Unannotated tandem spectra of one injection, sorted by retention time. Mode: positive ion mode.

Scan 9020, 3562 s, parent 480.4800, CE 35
strong (>30%): 423.3274 462.4814
medium (5-30%): 182.8148 273.1051 307.2954 308.3242 331.2389 344.6855 351.1887 367.3942 372.6813 405.3068 417.0443 426.6897 428.9584 434.1612 444.9809 451.9676 463.4144
weak (<5%): 178.9893 235.2550 265.8304 410.2333 420.2957 424.2791 442.7692 444.0084

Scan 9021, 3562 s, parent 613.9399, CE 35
strong (>30%): 221.0437 239.2393 301.1764 311.9456 339.3209 358.2159 381.1939 549.9212 568.3688 595.5867
medium (5-30%): 265.0810 281.1846 309.3774 355.2545 366.7777 372.0113 376.9294 425.3657 430.4597 481.2181 532.4280 553.3732 555.5950 571.5793 583.7986 586.1016 596.2930 597.6642

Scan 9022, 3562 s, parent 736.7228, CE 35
strong (>30%): 505.3808 677.4163 694.9969 718.3947 719.0911 721.5330 728.5067
medium (5-30%): 333.3559 633.9150 649.4413 690.9084 716.9055

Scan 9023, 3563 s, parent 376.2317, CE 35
strong (>30%): 323.1918 341.0346 358.0808 358.9536
medium (5-30%): 113.0894 138.9026 156.9088 169.0764 177.2029 184.9044 195.2257 198.1779 230.9872 254.8455 257.2272 273.2148 278.1419 288.7904 295.1140 299.0306 312.1758 317.8522 330.3215 333.8960 340.2238 348.2867
weak (<5%): 237.2036 293.2561

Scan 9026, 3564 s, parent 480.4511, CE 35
strong (>30%): 380.3601 434.1280 445.2804 461.7952 462.4145 463.1302
medium (5-30%): 147.1651 167.0481 195.0234 235.1975 239.1485 256.9441 293.1902 295.0073 308.9200 310.3490 311.8444 340.8903 392.3458 393.8445 416.9801 422.3076 423.2990 436.2588 437.8697 439.0992 439.9198 444.2211

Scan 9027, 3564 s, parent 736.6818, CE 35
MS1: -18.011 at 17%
strong (>30%): 652.7969 714.6147 718.0718
medium (5-30%): 602.0034 646.3686

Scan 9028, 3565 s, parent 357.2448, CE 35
strong (>30%): 339.2129
medium (5-30%): 321.0862
weak (<5%): 251.2884 263.1867 311.0698

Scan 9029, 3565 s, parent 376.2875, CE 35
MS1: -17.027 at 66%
strong (>30%): 326.9832 344.7764 358.2314 359.0014
medium (5-30%): 107.0588 123.0201 125.0539 135.1255 157.1645 165.9807 169.0618 182.9382 195.1439 231.1929 240.9622 248.9329 266.2155 293.3353 301.0308 318.2152 323.0193 330.2545 331.0610 333.3932 335.1483 341.2725
weak (<5%): 149.0302 200.8327

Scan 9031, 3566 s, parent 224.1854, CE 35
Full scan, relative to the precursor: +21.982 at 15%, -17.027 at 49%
strong (>30%): 182.9514 207.0975 208.0565
medium (5-30%): 200.8100

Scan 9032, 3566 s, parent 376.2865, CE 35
strong (>30%): 335.2470 341.1482 359.3195
medium (5-30%): 124.9737 131.0528 152.8828 154.8947 170.9325 190.2455 200.1294 207.1189 209.1989 223.0489 228.9690 241.1092 246.2059 259.3198 277.2279 287.9177 292.1943 292.9668 298.9111 304.1671 309.3766 312.9113 315.1743 326.7648 329.9161

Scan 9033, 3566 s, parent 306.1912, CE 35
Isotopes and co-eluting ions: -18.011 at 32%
strong (>30%): 112.8703 265.0225 270.2413 270.9977 288.0212 288.9674
medium (5-30%): 96.9377 99.0729 101.0916 133.1009 143.1566 157.0009 166.0223 170.9857 179.1946 196.2212 235.1618 242.0743 242.9417 248.2669 253.2358 254.9002 257.1958 260.0680 264.0506 268.7556 275.9756 278.1690

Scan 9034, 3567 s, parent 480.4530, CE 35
strong (>30%): 226.8764 234.9287 419.9735 423.4487 427.3187 444.4190 461.4583 462.4747 463.2574
medium (5-30%): 169.1442 187.1905 213.1223 262.2468 264.1195 277.3301 280.7608 323.9413 355.3764 365.7218 374.2443 384.0625 385.2289 386.4736 388.7845 392.3106 406.3724 422.4034 435.2633

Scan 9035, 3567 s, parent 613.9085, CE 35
strong (>30%): 192.2477 247.1457 337.1655 437.7994 469.3876 493.5212 525.3735 553.4100 567.9112 575.3825 591.4581 595.0487 596.0092
medium (5-30%): 181.0828 256.1733 323.1825 465.4497 514.5504 518.7246 541.7036 554.1402 555.3267 566.5073

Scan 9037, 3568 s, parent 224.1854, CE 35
strong (>30%): 182.9390 206.9839 208.0382
medium (5-30%): 200.8273
weak (<5%): 178.0390 210.0516

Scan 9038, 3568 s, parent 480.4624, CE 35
strong (>30%): 392.3396 423.1981 444.4480 462.5671 463.4192
medium (5-30%): 142.0800 148.9540 217.1530 227.9778 237.2196 243.1106 266.9500 274.8815 284.1039 293.8947 333.2565 365.2906 370.2801 385.7450 399.1292 402.4768 406.2159 409.0302 422.2296 427.1110 434.0390 439.1306 464.1471

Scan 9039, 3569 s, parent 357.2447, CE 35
strong (>30%): 339.2885
medium (5-30%): 315.9999 321.3117
weak (<5%): 106.9529 245.2690 263.0250 311.3631

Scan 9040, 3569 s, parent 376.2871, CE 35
strong (>30%): 298.7498 327.1030 330.2872 340.2832 341.2677 359.2633
medium (5-30%): 112.9206 123.0748 125.1216 170.9588 172.0945 181.1869 183.1628 184.2224 187.0866 199.0608 225.1410 251.0741 254.9358 273.0126 292.1149 293.2929 295.0180 313.1342 319.1029 323.1205 339.2624 353.8455

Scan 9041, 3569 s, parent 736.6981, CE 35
strong (>30%): 338.0887 614.4081 693.6921 699.8746 700.7277 709.7979
medium (5-30%): 427.0446 505.9695 547.4602 622.7544 691.7083 718.3455

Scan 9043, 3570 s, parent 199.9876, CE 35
strong (>30%): 158.8730
medium (5-30%): 182.2077 183.0151
weak (<5%): 85.0479 147.1252 165.2113

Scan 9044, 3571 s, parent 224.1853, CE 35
strong (>30%): 182.9468 206.9853 208.1035

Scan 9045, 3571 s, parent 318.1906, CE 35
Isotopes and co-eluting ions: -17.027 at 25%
strong (>30%): 300.3385 301.0328
medium (5-30%): 181.9483 182.8484 276.8206 308.8745
weak (<5%): 97.0594 100.9831 109.0420 112.9501 155.0730 169.1300 223.0993 240.9909 283.1841 287.1251 299.2822

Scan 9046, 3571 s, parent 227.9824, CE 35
strong (>30%): 186.8395
medium (5-30%): 193.1060 209.1772 210.1761
weak (<5%): 211.2446

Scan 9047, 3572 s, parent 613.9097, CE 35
strong (>30%): 208.2180 268.9593 285.2471 323.3379 383.1605 472.9070 525.5794 526.3834 539.2645 570.5068 594.7112 595.4593
medium (5-30%): 219.2327 283.2286 300.9823 352.1274 384.4525 397.4819 413.1652 441.4052 452.4023 483.2205 509.4716 551.2599 567.9261 577.2184 584.9328 603.9802

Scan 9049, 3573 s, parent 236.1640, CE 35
strong (>30%): 166.0923
medium (5-30%): 151.0368
weak (<5%): 221.1006

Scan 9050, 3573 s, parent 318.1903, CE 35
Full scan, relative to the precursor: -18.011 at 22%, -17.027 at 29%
strong (>30%): 300.3206 301.0605
medium (5-30%): 97.0576 100.9334 109.0155 113.0021 156.9201 169.0043 182.9972 282.6948 283.3279
weak (<5%): 114.8444 127.0708 136.9453 155.1077 205.0898 240.9048 251.0136 265.0645 269.1561 286.9723

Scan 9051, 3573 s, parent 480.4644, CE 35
strong (>30%): 187.2136 219.0996 295.2565 309.2285 311.1234 334.1795 341.3145 349.3146 367.8795 374.2945 417.2147 422.3107 424.8473 438.9875 445.0848 463.2928
medium (5-30%): 166.0685 194.0764 325.1484 363.2608 382.3305 392.3136 420.1988 431.4242 434.0394 437.2639 453.1920 471.1555

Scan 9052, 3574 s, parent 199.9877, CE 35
strong (>30%): 158.8139 183.0511
medium (5-30%): 85.0157 147.0663 165.1250 181.1053 182.0997
weak (<5%): 68.9159 81.0609 83.0135 83.9767 97.0803 98.1062 122.0175

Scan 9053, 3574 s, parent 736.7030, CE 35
strong (>30%): 530.0667 684.7432 686.9777 700.1546 718.3120
medium (5-30%): 481.2114 591.9805 716.3200

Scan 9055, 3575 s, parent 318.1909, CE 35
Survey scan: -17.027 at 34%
strong (>30%): 300.3724 301.0819
medium (5-30%): 183.1435 240.7867 282.1933 283.0414
weak (<5%): 94.9129 96.9483 123.0099 142.9136 169.1194 215.1443 225.2355 242.8845 254.9830 286.0385 287.1512

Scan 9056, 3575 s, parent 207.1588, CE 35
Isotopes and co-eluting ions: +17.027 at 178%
strong (>30%): 133.0116 145.0559 151.0843
medium (5-30%): 88.8973 189.1027
weak (<5%): 161.1185 165.0180 179.0224

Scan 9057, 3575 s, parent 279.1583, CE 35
strong (>30%): 148.9738 192.9295 221.0358 235.0201 261.3226 262.9154
medium (5-30%): 93.0003 95.0869 121.0179 122.9494 133.0714 136.9687 167.1465 173.0492 176.8424 191.1659 197.1831 201.1028 203.1352 208.9366 219.2086 222.9205 231.0008 237.1285 238.1952 242.9997 252.1601 252.8379

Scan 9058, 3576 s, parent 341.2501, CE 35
strong (>30%): 323.1951
weak (<5%): 109.0653 135.0397 209.0262 305.2766

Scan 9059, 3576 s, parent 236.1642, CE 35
strong (>30%): 165.9928
medium (5-30%): 150.9857

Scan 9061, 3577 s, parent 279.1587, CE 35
strong (>30%): 148.8239 204.8800
medium (5-30%): 167.1862 193.0931 207.1021 221.1160 233.1160 235.1558 237.0876 242.9655 250.8957 261.2662 263.0265
weak (<5%): 147.0236 237.9884 252.9580

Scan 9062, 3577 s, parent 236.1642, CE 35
strong (>30%): 165.9982
medium (5-30%): 151.0703

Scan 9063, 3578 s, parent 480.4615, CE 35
strong (>30%): 462.2726 463.4865
medium (5-30%): 139.0868 149.0022 189.1734 194.9956 223.0926 289.3555 316.7555 329.0489 359.3218 367.1353 378.2471 403.4839 427.2792 433.7485 435.7299 444.9221 447.0073 471.5106
weak (<5%): 168.7936 238.9223 242.1163 320.2220 376.3647 381.4259 432.2270 436.3572

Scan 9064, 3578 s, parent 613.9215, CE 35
strong (>30%): 553.4304 582.6089 595.3926 596.3635
medium (5-30%): 237.1357 269.3117 281.2773 327.3386 351.2241 363.1755 365.0413 369.1187 376.4451 383.1199 399.2578 413.1806 425.3504 442.7736 455.2187 457.2734 492.5734 523.2429 551.6902 556.1141 560.5562 583.4518 597.2991 599.7131

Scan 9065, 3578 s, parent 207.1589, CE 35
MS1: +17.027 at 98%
strong (>30%): 133.0777 144.9661 151.0345
medium (5-30%): 88.9976 189.1406
weak (<5%): 190.8900

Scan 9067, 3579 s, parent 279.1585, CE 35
strong (>30%): 204.7993
medium (5-30%): 149.0348 192.9487 221.1936 233.0187 234.9762 243.1911 261.1237
weak (<5%): 160.8168 166.9182 179.2196 209.1777 219.0965 252.7383 263.2006

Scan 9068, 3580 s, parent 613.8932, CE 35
strong (>30%): 578.3481 595.2811 596.2161
medium (5-30%): 236.9695 249.2410 255.2213 267.9619 340.2260 363.3311 367.2871 383.2586 412.2279 424.4691 425.4384 445.1453 453.9042 465.4620 467.4583 483.0138 535.6132 541.4719 556.6447 566.0411 567.4592 572.6969 573.3550 594.0497 603.2285

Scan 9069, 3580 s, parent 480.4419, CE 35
strong (>30%): 223.2254 284.2444 309.1138 323.1146 395.0514 396.4646 402.6656 423.2769 435.4696 439.8682 443.6714 444.6964 462.1208 463.0279
medium (5-30%): 139.1301 177.2016 195.0359 302.1658 335.3286 367.2127 375.9309 378.1982 409.2164 413.3354 418.2173 421.0609 422.2277 436.1976

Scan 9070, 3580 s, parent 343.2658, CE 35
strong (>30%): 325.2536
weak (<5%): 307.0205

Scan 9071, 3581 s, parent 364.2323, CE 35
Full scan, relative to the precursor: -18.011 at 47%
strong (>30%): 234.2017 346.1848 346.9744
medium (5-30%): 127.1233 188.9462 204.1455 229.9039 240.9408 279.0120 285.1355 295.3674 301.1122 305.3021 315.1738 323.1083 328.1145 332.9231
weak (<5%): 136.8313 155.1406 159.1225 200.9331 207.1703 222.0149 289.7954 296.2814 310.9886 341.0312 344.4262

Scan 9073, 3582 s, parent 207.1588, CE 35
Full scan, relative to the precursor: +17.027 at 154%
strong (>30%): 133.0510 150.9430
medium (5-30%): 89.0063 145.0009 189.1423
weak (<5%): 149.1152 190.9862

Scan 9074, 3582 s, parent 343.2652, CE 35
strong (>30%): 325.2195
weak (<5%): 307.2691

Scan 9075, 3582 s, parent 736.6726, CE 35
strong (>30%): 520.7839 638.7686 662.2818 663.2908 667.5975 675.8882 718.9639 728.4026
medium (5-30%): 413.2787 543.3641 664.4029 716.1242

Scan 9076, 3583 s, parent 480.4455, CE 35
strong (>30%): 462.4656
medium (5-30%): 163.1952 170.9700 234.8870 282.0675 297.8041 298.8880 308.2759 309.1954 319.3956 335.3697 349.2281 363.0626 381.3509 392.4687 393.3888 394.9974 422.7878 424.0902 434.1092 436.2559 439.0242 442.9849 443.8354 444.9857 460.2326 461.0412 463.4332

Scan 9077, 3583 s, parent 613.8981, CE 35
strong (>30%): 381.2129 555.5089 595.5221
medium (5-30%): 191.7716 193.1062 237.2995 267.9112 339.0406 351.3412 355.1329 357.2378 379.1259 386.3400 391.3296 405.1888 409.2337 427.0118 441.3804 467.2953 497.3788 538.2291 539.3773 552.5368 553.8614 570.4944 587.7639 596.2867 604.8930

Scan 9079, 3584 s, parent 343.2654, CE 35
strong (>30%): 325.2585
medium (5-30%): 307.3104

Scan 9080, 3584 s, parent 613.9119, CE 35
strong (>30%): 281.9379 499.2975 568.1254 595.6442
medium (5-30%): 255.2485 265.0514 293.1288 295.9569 310.0649 311.3037 313.2245 357.7379 395.2636 415.4291 423.1750 425.3088 455.0371 467.5721 502.1524 548.1164 550.5604 553.3697 555.4405 579.5124 581.6749 583.7791 594.1734 596.5499

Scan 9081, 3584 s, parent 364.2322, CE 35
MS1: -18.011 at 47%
strong (>30%): 346.2255 347.1781
medium (5-30%): 109.1424 113.0326 138.1307 175.0563 199.9227 234.1225 237.0154 261.8857 267.1073 273.8805 286.1675 301.2900 302.7283 311.2227 318.1193 319.9065 320.9265 326.3667 328.1110 344.9919
weak (<5%): 268.8440 275.1133 297.1531 322.6587 333.0518

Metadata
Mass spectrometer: LTQ-FT (Thermo Fisher Scientific)
Run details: blank injection
Title: LC-MS analysis of parsley
